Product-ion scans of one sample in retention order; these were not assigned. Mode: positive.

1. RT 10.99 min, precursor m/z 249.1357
67.054; 49 / 79.054; 44 / 81.069; 100 / 83.050; 33 / 91.054; 189 / 93.069; 107 / 95.014; 34 / 95.085; 62 / 105.071; 999 / 106.073; 117 / 107.082; 80 / 119.085; 235 / 120.087; 41 / 131.086; 43 / 133.100; 191 / 143.087; 30 / 145.100; 194 / 147.081; 46 / 147.117; 821 / 148.118; 116 / 157.103; 72 / 159.113; 40 / 161.094; 149 / 175.113; 451 / 176.115; 47 / 185.132; 38 / 203.140; 179 / 204.146; 32

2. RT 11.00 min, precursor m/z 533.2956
147.118; 100 / 191.107; 63 / 203.144; 76 / 221.153; 202 / 222.156; 27 / 231.139; 93 / 249.149; 999 / 250.153; 159 / 251.153; 23 / 267.157; 90

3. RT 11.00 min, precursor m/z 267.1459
67.056; 92 / 69.072; 63 / 79.053; 89 / 81.071; 80 / 91.055; 95 / 97.062; 69 / 97.100; 58 / 105.070; 339 / 107.087; 72 / 111.042; 83 / 119.084; 215 / 133.102; 122 / 145.098; 265 / 147.082; 105 / 147.116; 999 / 148.122; 131 / 151.072; 224 / 161.089; 63 / 165.091; 91 / 167.069; 59 / 175.112; 399 / 175.143; 385 / 176.117; 116 / 185.132; 103 / 191.105; 188 / 203.141; 342 / 204.144; 99 / 231.142; 82

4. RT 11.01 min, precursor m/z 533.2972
147.116; 70 / 175.148; 28 / 191.107; 52 / 203.142; 86 / 221.153; 192 / 222.156; 24 / 231.140; 79 / 249.148; 999 / 250.154; 145 / 267.157; 81

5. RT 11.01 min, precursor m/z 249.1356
67.053; 52 / 79.054; 70 / 81.068; 96 / 91.054; 227 / 93.069; 63 / 95.009; 46 / 95.086; 52 / 105.071; 999 / 106.074; 54 / 107.084; 99 / 117.073; 34 / 119.087; 222 / 120.088; 53 / 133.063; 35 / 133.102; 156 / 134.104; 33 / 143.092; 36 / 145.102; 172 / 147.116; 884 / 148.118; 94 / 157.103; 65 / 159.122; 35 / 161.097; 200 / 175.111; 469 / 175.148; 157 / 176.115; 59 / 185.134; 69 / 203.144; 190

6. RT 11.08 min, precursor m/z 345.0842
284.076; 173 / 312.065; 639 / 314.035; 153 / 329.088; 125 / 330.077; 999 / 330.245; 143 / 331.082; 357

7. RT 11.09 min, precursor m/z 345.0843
265.177; 63 / 284.068; 360 / 285.072; 69 / 312.062; 562 / 313.080; 107 / 315.045; 52 / 330.075; 999 / 331.072; 171 / 331.255; 52

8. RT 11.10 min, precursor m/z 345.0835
194.011; 22 / 197.079; 30 / 237.156; 21 / 284.066; 198 / 285.069; 64 / 312.063; 554 / 313.064; 84 / 315.050; 29 / 329.062; 33 / 330.070; 999 / 331.077; 144 / 332.089; 59

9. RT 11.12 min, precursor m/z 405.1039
167.036; 279 / 194.059; 347 / 197.048; 536 / 357.066; 227 / 359.076; 562 / 373.082; 712 / 375.073; 999 / 376.067; 279 / 390.089; 888

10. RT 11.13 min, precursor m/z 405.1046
123.081; 164 / 167.031; 344 / 194.057; 500 / 197.041; 311 / 220.040; 169 / 239.044; 164 / 317.114; 154 / 342.075; 126 / 345.103; 387 / 347.090; 177 / 357.063; 147 / 358.060; 139 / 359.074; 761 / 360.091; 169 / 372.083; 149 / 372.125; 162 / 373.090; 617 / 374.107; 187 / 375.073; 966 / 376.079; 271 / 376.133; 187 / 390.100; 999 / 390.218; 149 / 391.075; 164

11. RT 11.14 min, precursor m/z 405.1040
167.038; 158 / 179.035; 131 / 193.049; 82 / 194.057; 324 / 197.042; 502 / 198.037; 66 / 220.033; 98 / 251.179; 96 / 317.100; 66 / 341.059; 71 / 345.098; 180 / 346.103; 71 / 347.079; 308 / 348.087; 65 / 357.055; 183 / 358.069; 96 / 359.071; 352 / 360.076; 142 / 361.081; 79 / 372.084; 184 / 373.094; 757 / 374.097; 102 / 375.074; 760 / 376.073; 209 / 376.147; 126 / 389.091; 129 / 390.094; 999 / 391.102; 199

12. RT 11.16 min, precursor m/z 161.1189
77.035; 85 / 79.054; 235 / 81.067; 93 / 91.055; 301 / 92.055; 68 / 93.072; 45 / 103.054; 92 / 105.070; 999 / 106.077; 52 / 117.072; 114 / 119.085; 199 / 130.074; 47 / 131.085; 68 / 143.079; 64

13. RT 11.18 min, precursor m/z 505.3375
81.069; 38 / 105.069; 32 / 159.116; 37 / 161.132; 481 / 162.136; 59 / 189.163; 35 / 217.159; 197 / 218.164; 33 / 235.169; 999 / 236.172; 160

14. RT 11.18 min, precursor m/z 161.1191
77.038; 97 / 79.054; 214 / 80.056; 25 / 81.069; 84 / 91.054; 149 / 92.054; 23 / 93.070; 27 / 95.093; 27 / 103.057; 50 / 105.070; 999 / 106.075; 127 / 117.075; 80 / 118.075; 22 / 119.086; 139 / 120.088; 20 / 129.069; 25 / 131.084; 67 / 133.102; 44

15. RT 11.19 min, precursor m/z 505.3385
81.069; 35 / 105.070; 31 / 159.118; 43 / 161.133; 485 / 162.136; 58 / 189.163; 32 / 217.158; 212 / 218.162; 32 / 235.169; 999 / 236.173; 151

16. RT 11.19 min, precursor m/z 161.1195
77.038; 74 / 79.054; 209 / 81.069; 77 / 91.054; 159 / 93.070; 49 / 103.054; 61 / 105.070; 999 / 106.072; 115 / 117.069; 100 / 119.085; 106 / 120.091; 32 / 129.067; 23 / 131.088; 51 / 133.101; 39

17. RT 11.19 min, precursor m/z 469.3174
81.069; 79 / 81.097; 36 / 105.069; 117 / 121.099; 65 / 159.115; 88 / 161.133; 737 / 162.139; 90 / 163.138; 32 / 189.163; 89 / 190.156; 24 / 217.161; 316 / 218.161; 77 / 235.169; 999 / 236.175; 144

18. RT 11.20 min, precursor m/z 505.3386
81.069; 36 / 105.069; 33 / 159.118; 34 / 161.132; 478 / 162.135; 57 / 189.163; 33 / 217.158; 217 / 218.162; 33 / 235.169; 999 / 236.172; 173

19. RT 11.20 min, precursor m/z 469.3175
81.069; 119 / 105.069; 53 / 121.101; 53 / 159.119; 82 / 161.133; 858 / 162.133; 114 / 189.162; 53 / 199.147; 24 / 217.158; 331 / 218.164; 40 / 235.168; 999 / 236.174; 185 / 237.173; 42

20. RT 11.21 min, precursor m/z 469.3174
81.068; 63 / 105.070; 49 / 121.098; 60 / 159.116; 105 / 161.132; 917 / 162.134; 153 / 189.162; 61 / 217.159; 337 / 218.164; 40 / 235.169; 999 / 236.172; 201 / 237.182; 25

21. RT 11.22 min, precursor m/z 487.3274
81.070; 65 / 159.119; 92 / 161.134; 487 / 162.141; 52 / 189.163; 48 / 217.157; 264 / 218.164; 103 / 233.151; 33 / 235.169; 999 / 236.176; 245 / 237.173; 52

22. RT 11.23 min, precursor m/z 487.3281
81.072; 28 / 105.069; 52 / 153.089; 32 / 159.118; 47 / 161.132; 605 / 162.138; 116 / 184.087; 38 / 187.143; 51 / 189.172; 31 / 205.163; 46 / 206.162; 28 / 217.162; 249 / 218.157; 59 / 233.151; 94 / 235.170; 999 / 235.240; 43 / 236.171; 215

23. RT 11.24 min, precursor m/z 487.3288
81.067; 98 / 105.070; 63 / 159.116; 135 / 161.133; 516 / 162.133; 87 / 162.162; 45 / 179.116; 31 / 187.147; 58 / 189.158; 45 / 217.163; 143 / 218.182; 32 / 233.156; 51 / 233.285; 27 / 235.168; 999 / 236.174; 150

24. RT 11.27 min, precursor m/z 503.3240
81.069; 39 / 105.071; 28 / 159.117; 37 / 161.132; 444 / 162.136; 26 / 187.147; 24 / 189.165; 39 / 205.158; 41 / 217.158; 237 / 233.154; 117 / 234.155; 24 / 235.169; 999 / 236.174; 78

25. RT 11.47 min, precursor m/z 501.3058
187.147; 174 / 188.151; 25 / 205.159; 95 / 215.142; 49 / 233.153; 999 / 234.157; 142 / 251.164; 40

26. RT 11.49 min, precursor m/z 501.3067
187.148; 190 / 188.152; 28 / 205.159; 103 / 215.143; 58 / 233.154; 999 / 234.157; 157 / 251.165; 46

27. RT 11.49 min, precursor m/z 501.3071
187.148; 193 / 188.152; 26 / 205.159; 97 / 215.142; 58 / 233.153; 999 / 234.157; 165 / 251.164; 46

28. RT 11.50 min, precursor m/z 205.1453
67.053; 397 / 69.070; 124 / 77.037; 111 / 79.054; 583 / 81.071; 412 / 91.054; 626 / 93.070; 683 / 95.049; 385 / 95.085; 312 / 105.069; 978 / 107.085; 302 / 109.065; 85 / 117.071; 479 / 119.085; 564 / 120.091; 82 / 121.099; 184 / 129.066; 210 / 130.077; 120 / 131.085; 999 / 131.156; 87 / 133.104; 190 / 145.101; 843 / 146.105; 218 / 147.122; 97 / 159.116; 209 / 161.125; 92 / 163.115; 162 / 187.147; 465

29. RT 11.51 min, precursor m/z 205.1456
65.038; 106 / 67.053; 245 / 69.070; 105 / 79.055; 375 / 81.070; 240 / 91.055; 618 / 93.070; 511 / 95.050; 293 / 95.085; 249 / 105.071; 712 / 107.087; 236 / 109.063; 112 / 116.061; 98 / 117.070; 468 / 119.086; 405 / 121.102; 152 / 129.067; 155 / 130.080; 170 / 131.086; 999 / 132.087; 87 / 145.101; 867 / 146.103; 127 / 147.119; 102 / 157.103; 121 / 159.120; 188 / 163.111; 108 / 187.147; 352 / 188.151; 95

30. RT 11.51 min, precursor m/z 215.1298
67.055; 113 / 79.053; 250 / 81.068; 148 / 91.054; 695 / 93.071; 360 / 95.087; 141 / 105.071; 490 / 107.086; 198 / 117.071; 385 / 119.085; 316 / 129.071; 355 / 130.077; 181 / 131.084; 999 / 132.087; 147 / 143.085; 353 / 145.103; 880 / 146.104; 258 / 155.085; 230 / 156.093; 137 / 157.104; 172 / 159.083; 212 / 159.116; 439 / 167.086; 117 / 173.098; 298 / 174.105; 125 / 182.110; 170 / 187.142; 158 / 197.132; 161

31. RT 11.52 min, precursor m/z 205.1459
65.041; 125 / 67.054; 311 / 77.038; 145 / 79.054; 456 / 81.069; 326 / 91.055; 676 / 93.070; 631 / 95.049; 339 / 95.086; 313 / 105.070; 920 / 106.074; 88 / 107.086; 362 / 117.069; 377 / 119.086; 461 / 120.090; 79 / 121.100; 136 / 129.067; 89 / 130.079; 209 / 131.085; 978 / 132.091; 96 / 133.103; 100 / 144.093; 122 / 145.100; 999 / 146.107; 286 / 147.114; 129 / 159.116; 262 / 163.113; 120 / 187.147; 329

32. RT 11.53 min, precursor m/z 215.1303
79.053; 170 / 81.070; 186 / 91.054; 464 / 93.070; 339 / 95.086; 117 / 105.069; 546 / 107.089; 224 / 117.068; 352 / 119.085; 174 / 129.069; 239 / 130.077; 187 / 131.084; 744 / 132.090; 95 / 133.099; 94 / 143.083; 153 / 145.101; 999 / 146.105; 145 / 147.086; 98 / 155.085; 257 / 156.087; 114 / 159.078; 110 / 159.118; 383 / 169.101; 112 / 172.121; 91 / 173.094; 368 / 182.111; 193 / 187.145; 162 / 197.132; 256

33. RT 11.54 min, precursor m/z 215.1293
79.054; 193 / 81.069; 211 / 91.054; 508 / 93.071; 323 / 95.087; 139 / 105.070; 436 / 107.087; 189 / 116.061; 113 / 117.070; 403 / 119.084; 266 / 128.061; 108 / 129.068; 233 / 130.078; 141 / 131.086; 774 / 133.101; 112 / 143.082; 230 / 144.091; 132 / 145.101; 999 / 146.101; 112 / 155.087; 442 / 157.097; 112 / 159.115; 419 / 169.102; 124 / 171.118; 127 / 173.095; 337 / 173.131; 121 / 182.108; 155 / 187.148; 180

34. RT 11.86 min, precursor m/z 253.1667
67.056; 145 / 69.071; 140 / 79.056; 171 / 81.069; 407 / 91.052; 163 / 93.071; 448 / 95.086; 209 / 105.071; 561 / 107.086; 341 / 109.064; 125 / 119.086; 238 / 120.084; 96 / 121.099; 209 / 123.112; 95 / 131.086; 215 / 133.103; 446 / 134.104; 111 / 145.102; 196 / 147.118; 337 / 149.132; 837 / 150.137; 141 / 161.092; 164 / 161.131; 160 / 165.128; 999 / 166.132; 168 / 175.111; 108 / 187.151; 205 / 189.164; 321

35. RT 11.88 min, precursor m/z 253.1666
67.053; 114 / 69.070; 87 / 79.054; 120 / 81.070; 274 / 91.054; 152 / 93.070; 290 / 95.086; 399 / 105.070; 287 / 107.086; 254 / 109.067; 80 / 109.102; 130 / 119.085; 198 / 121.102; 180 / 123.118; 75 / 133.101; 403 / 134.104; 77 / 145.100; 75 / 147.116; 191 / 149.133; 564 / 150.139; 69 / 151.077; 143 / 157.102; 67 / 159.116; 59 / 161.129; 107 / 165.127; 999 / 166.131; 158 / 175.112; 98 / 189.164; 220

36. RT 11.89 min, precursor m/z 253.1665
67.055; 130 / 69.070; 95 / 79.053; 267 / 81.069; 371 / 83.083; 64 / 91.058; 138 / 93.070; 269 / 95.085; 272 / 105.068; 438 / 107.086; 309 / 109.064; 68 / 109.102; 152 / 119.084; 226 / 121.100; 194 / 123.117; 100 / 131.083; 86 / 133.101; 566 / 147.116; 373 / 149.132; 812 / 150.134; 73 / 151.075; 107 / 161.095; 147 / 161.129; 89 / 165.127; 999 / 166.133; 129 / 175.111; 123 / 179.105; 66 / 189.165; 355

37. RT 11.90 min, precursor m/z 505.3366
149.133; 104 / 165.127; 52 / 179.107; 25 / 189.163; 113 / 207.174; 202 / 208.177; 36 / 217.160; 37 / 233.152; 21 / 235.169; 999 / 236.171; 161 / 253.180; 65

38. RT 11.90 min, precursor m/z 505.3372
149.132; 92 / 165.127; 55 / 179.105; 27 / 189.164; 99 / 207.175; 220 / 208.177; 37 / 217.159; 36 / 235.169; 999 / 236.173; 153 / 253.181; 68

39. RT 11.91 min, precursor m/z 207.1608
67.051; 256 / 69.070; 332 / 79.054; 440 / 81.070; 999 / 82.074; 132 / 83.049; 93 / 83.084; 64 / 91.054; 229 / 93.069; 658 / 94.083; 80 / 95.087; 635 / 105.071; 502 / 106.071; 91 / 107.085; 787 / 109.066; 253 / 109.102; 197 / 119.085; 305 / 121.100; 391 / 123.083; 67 / 133.099; 222 / 135.115; 116 / 137.090; 71 / 137.130; 146 / 147.117; 215 / 149.132; 456 / 165.128; 653 / 166.128; 94 / 190.169; 66

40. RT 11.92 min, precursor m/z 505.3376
149.132; 81 / 165.127; 50 / 179.108; 23 / 189.164; 94 / 207.174; 221 / 208.178; 31 / 217.158; 29 / 235.169; 999 / 236.173; 169 / 253.178; 66

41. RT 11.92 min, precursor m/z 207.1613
67.053; 306 / 69.069; 312 / 79.054; 375 / 81.069; 999 / 82.072; 92 / 83.049; 125 / 91.056; 301 / 93.069; 533 / 94.072; 78 / 95.085; 586 / 97.062; 98 / 105.043; 60 / 105.070; 576 / 107.086; 540 / 109.063; 78 / 109.101; 168 / 119.087; 327 / 121.102; 247 / 123.080; 60 / 123.119; 252 / 133.101; 177 / 135.120; 90 / 137.128; 136 / 146.112; 60 / 147.116; 413 / 149.133; 455 / 165.127; 403 / 166.131; 77

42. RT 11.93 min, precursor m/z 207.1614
67.054; 430 / 68.058; 150 / 69.069; 542 / 79.053; 542 / 81.070; 999 / 83.048; 267 / 83.084; 80 / 91.055; 511 / 93.071; 557 / 95.087; 660 / 97.062; 163 / 105.070; 699 / 106.074; 112 / 107.083; 632 / 109.065; 138 / 109.103; 194 / 111.082; 122 / 119.084; 503 / 121.099; 238 / 123.081; 95 / 123.118; 86 / 133.102; 245 / 137.132; 238 / 147.116; 404 / 149.134; 568 / 150.130; 127 / 165.129; 421 / 166.130; 132

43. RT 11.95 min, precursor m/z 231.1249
67.054; 103 / 77.040; 122 / 79.053; 304 / 81.069; 358 / 91.054; 530 / 93.070; 367 / 95.013; 267 / 95.085; 284 / 105.069; 527 / 107.085; 373 / 109.103; 109 / 117.068; 243 / 119.050; 105 / 119.085; 180 / 121.102; 125 / 129.069; 122 / 131.086; 999 / 133.104; 162 / 137.056; 118 / 143.085; 309 / 145.101; 540 / 157.101; 126 / 159.116; 168 / 177.091; 111 / 185.131; 188 / 187.147; 391 / 213.126; 111 / 215.141; 177

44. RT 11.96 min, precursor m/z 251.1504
67.054; 210 / 79.054; 266 / 81.069; 382 / 91.054; 395 / 93.070; 451 / 95.085; 558 / 105.069; 528 / 107.086; 371 / 109.062; 124 / 109.102; 289 / 117.068; 109 / 119.085; 287 / 121.103; 173 / 131.085; 753 / 133.101; 450 / 145.101; 566 / 147.117; 408 / 149.133; 486 / 151.073; 123 / 159.117; 252 / 161.130; 142 / 165.126; 640 / 177.090; 308 / 187.148; 999 / 188.156; 132 / 189.165; 142 / 197.135; 142 / 215.143; 405

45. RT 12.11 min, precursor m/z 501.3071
93.072; 38 / 121.100; 42 / 147.116; 40 / 159.114; 179 / 175.115; 47 / 177.128; 168 / 177.166; 122 / 187.150; 254 / 188.150; 99 / 189.157; 71 / 205.159; 749 / 206.162; 105 / 207.170; 56 / 215.144; 264 / 216.147; 56 / 233.153; 999 / 234.155; 256 / 235.175; 106 / 251.161; 73

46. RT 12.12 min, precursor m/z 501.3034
119.079; 41 / 145.102; 42 / 159.113; 90 / 177.162; 99 / 187.150; 225 / 188.155; 61 / 205.160; 874 / 206.160; 93 / 215.141; 239 / 233.154; 999 / 234.158; 110 / 235.162; 140 / 251.162; 127

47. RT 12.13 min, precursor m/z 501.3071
159.119; 103 / 175.112; 78 / 177.161; 193 / 177.197; 83 / 187.146; 283 / 188.151; 83 / 205.158; 714 / 206.161; 154 / 215.151; 147 / 233.154; 999 / 234.163; 139 / 235.176; 166 / 251.158; 149 / 338.850; 68

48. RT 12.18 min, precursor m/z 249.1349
67.055; 201 / 81.069; 469 / 91.054; 248 / 93.071; 321 / 95.085; 749 / 105.069; 801 / 107.085; 364 / 109.104; 149 / 117.069; 178 / 119.086; 581 / 131.085; 263 / 133.100; 545 / 135.117; 549 / 136.120; 184 / 137.061; 130 / 145.102; 481 / 147.079; 205 / 147.116; 524 / 159.117; 471 / 161.131; 132 / 175.079; 150 / 175.114; 307 / 175.149; 840 / 185.133; 255 / 187.144; 306 / 203.142; 514 / 204.144; 179 / 231.138; 999

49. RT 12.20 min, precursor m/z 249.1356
67.052; 216 / 79.055; 127 / 81.070; 376 / 91.054; 276 / 93.071; 348 / 95.086; 554 / 105.071; 570 / 107.086; 187 / 109.101; 207 / 119.085; 547 / 131.085; 245 / 133.102; 471 / 135.117; 381 / 137.058; 149 / 143.084; 116 / 145.099; 285 / 147.082; 188 / 147.117; 582 / 159.115; 157 / 161.098; 159 / 161.135; 106 / 175.111; 501 / 175.147; 765 / 185.133; 157 / 187.149; 174 / 203.140; 315 / 231.138; 999 / 232.140; 154

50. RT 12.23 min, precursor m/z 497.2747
159.124; 38 / 231.139; 999 / 232.138; 253 / 233.148; 61 / 249.150; 714 / 250.153; 97

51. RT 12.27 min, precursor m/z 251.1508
67.054; 91 / 79.055; 113 / 81.070; 320 / 91.054; 255 / 93.069; 203 / 95.085; 262 / 105.070; 342 / 107.085; 208 / 109.101; 364 / 117.070; 73 / 119.086; 225 / 131.085; 582 / 132.088; 89 / 133.101; 171 / 135.045; 84 / 137.059; 133 / 145.102; 469 / 147.117; 134 / 159.117; 130 / 173.095; 95 / 175.148; 92 / 177.090; 304 / 187.148; 999 / 188.152; 145 / 197.133; 113 / 215.145; 340 / 231.139; 145 / 233.158; 95

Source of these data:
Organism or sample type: Eremophila sturtii
Acquired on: micrOTOF-Q II
Preparation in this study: Leaf material extracted (weight normalised), 50% acetonitrile extract, LC-MS/MS on micrOTOF-Q II, used for feature-based molecular networking.
Sample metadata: phylogenetic clade: h; material: leaf extract; setting: eremean
Study: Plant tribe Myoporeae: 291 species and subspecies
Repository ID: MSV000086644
